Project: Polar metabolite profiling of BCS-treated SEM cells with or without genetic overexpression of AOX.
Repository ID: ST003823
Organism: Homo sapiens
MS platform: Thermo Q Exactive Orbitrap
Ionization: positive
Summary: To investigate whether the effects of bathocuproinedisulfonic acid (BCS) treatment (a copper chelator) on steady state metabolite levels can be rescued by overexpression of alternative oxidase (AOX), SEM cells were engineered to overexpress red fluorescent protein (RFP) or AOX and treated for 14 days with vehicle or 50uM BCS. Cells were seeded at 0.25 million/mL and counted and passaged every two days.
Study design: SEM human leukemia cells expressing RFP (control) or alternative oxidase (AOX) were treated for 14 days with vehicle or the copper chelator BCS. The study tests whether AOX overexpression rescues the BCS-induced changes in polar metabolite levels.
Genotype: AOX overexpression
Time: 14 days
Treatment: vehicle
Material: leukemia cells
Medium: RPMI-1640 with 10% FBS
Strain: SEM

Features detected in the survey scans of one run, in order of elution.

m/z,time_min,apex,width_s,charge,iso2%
192.065,5.69,1.5e5,12,-,-
243.054,5.69,1.1e5,18,-,-
139.112,5.69,1.0e5,47,-,-
358.366,5.69,6.4e4,76,-,-
132.142,5.69,6.1e4,13,-,-
297.133,5.69,5.2e4,24,-,-
81.044,5.69,4.8e4,12,-,-
774.627,5.69,4.2e4,19,-,-
734.563,5.69,4.0e4,15,-,-
400.241,5.72,7.4e4,46,-,-
196.126,5.72,7.3e4,85,-,-
247.087,5.72,6.6e4,44,-,-
502.242,5.72,5.9e4,27,-,-
227.127,5.72,5.7e4,87,-,-
123.100,5.72,5.4e4,35,-,-
162.112,5.72,5.4e4,13,-,-
232.081,5.72,5.2e4,27,-,-
272.185,5.72,4.9e4,22,-,-
734.000,5.72,4.8e4,13,-,-
344.226,5.72,3.8e4,15,-,-
152.107,5.72,3.7e4,13,-,-
788.608,5.74,3.0e5,28,-,-
214.090,5.74,2.7e5,44,-,-
139.125,5.74,1.6e5,16,-,-
762.590,5.74,8.3e4,25,-,-
186.076,5.74,7.8e4,21,-,-
228.122,5.74,6.7e4,88,-,-
123.040,5.74,6.6e4,55,-,-
703.567,5.74,6.3e4,22,-,-
354.335,5.74,6.2e4,59,-,-
402.964,5.74,5.9e4,16,-,-
297.241,5.74,5.6e4,61,-,-
267.195,5.74,5.6e4,24,-,-
270.315,5.74,5.6e4,18,-,-
102.091,5.74,5.0e4,27,-,-
339.034,5.74,4.6e4,100,-,-
128.058,5.77,7.9e4,13,-,-
76.075,5.77,6.7e4,15,-,-
184.112,5.77,5.9e4,27,-,-
251.200,5.77,4.9e4,22,-,-
